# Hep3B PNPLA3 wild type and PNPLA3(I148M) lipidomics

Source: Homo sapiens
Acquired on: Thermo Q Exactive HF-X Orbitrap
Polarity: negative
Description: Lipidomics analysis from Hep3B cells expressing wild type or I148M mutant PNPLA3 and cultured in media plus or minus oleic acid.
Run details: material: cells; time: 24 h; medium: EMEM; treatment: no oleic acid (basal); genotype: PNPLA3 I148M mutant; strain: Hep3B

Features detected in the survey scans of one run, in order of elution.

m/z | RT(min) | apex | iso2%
214.5113 | 9.39 | 8.7e4 | -
764.6062 | 9.39 | 5.2e4 | -
842.6331 | 9.39 | 3.8e4 | -
212.8814 | 9.41 | 3.7e4 | -
949.5072 | 9.42 | 2.5e5 | -
1017.4946 | 9.42 | 1.1e5 | -
804.5194 | 9.42 | 1.0e5 | -
940.5669 | 9.42 | 6.3e4 | -
832.5106 | 9.42 | 5.1e4 | -
953.4812 | 9.42 | 3.6e4 | -
817.5043 | 9.44 | 1.4e5 | -
1086.6792 | 9.44 | 9.5e4 | -
829.4830 | 9.44 | 7.5e4 | -
1085.4812 | 9.44 | 5.9e4 | -
595.3256 | 9.44 | 3.5e4 | -
689.4955 | 9.46 | 9.5e4 | -
867.5207 | 9.46 | 7.1e4 | -
924.5766 | 9.46 | 7.0e4 | -
918.5477 | 9.46 | 5.0e4 | -
271.2281 | 9.46 | 5.0e4 | -
797.5348 | 9.47 | 2.9e5 | -
754.5040 | 9.47 | 1.4e5 | -
242.1760 | 9.47 | 4.9e4 | -
742.5484 | 9.48 | 1.3e5 | -
871.5494 | 9.48 | 5.4e4 | -
369.3376 | 9.48 | 5.0e4 | -
818.5088 | 9.48 | 4.9e4 | -
878.4717 | 9.48 | 4.6e4 | -
934.5041 | 9.48 | 4.5e4 | -
952.4756 | 9.50 | 6.3e4 | -
514.8927 | 9.50 | 3.5e4 | -
866.5170 | 9.51 | 1.5e5 | -
884.4887 | 9.51 | 1.0e5 | -
809.5257 | 9.51 | 6.4e4 | -
483.4420 | 9.51 | 4.0e4 | -
816.5016 | 9.53 | 3.0e5 | -
975.5229 | 9.53 | 9.1e4 | -
608.4515 | 9.55 | 4.1e4 | -
908.4870 | 9.55 | 4.0e4 | -
652.4559 | 9.57 | 1.2e5 | -
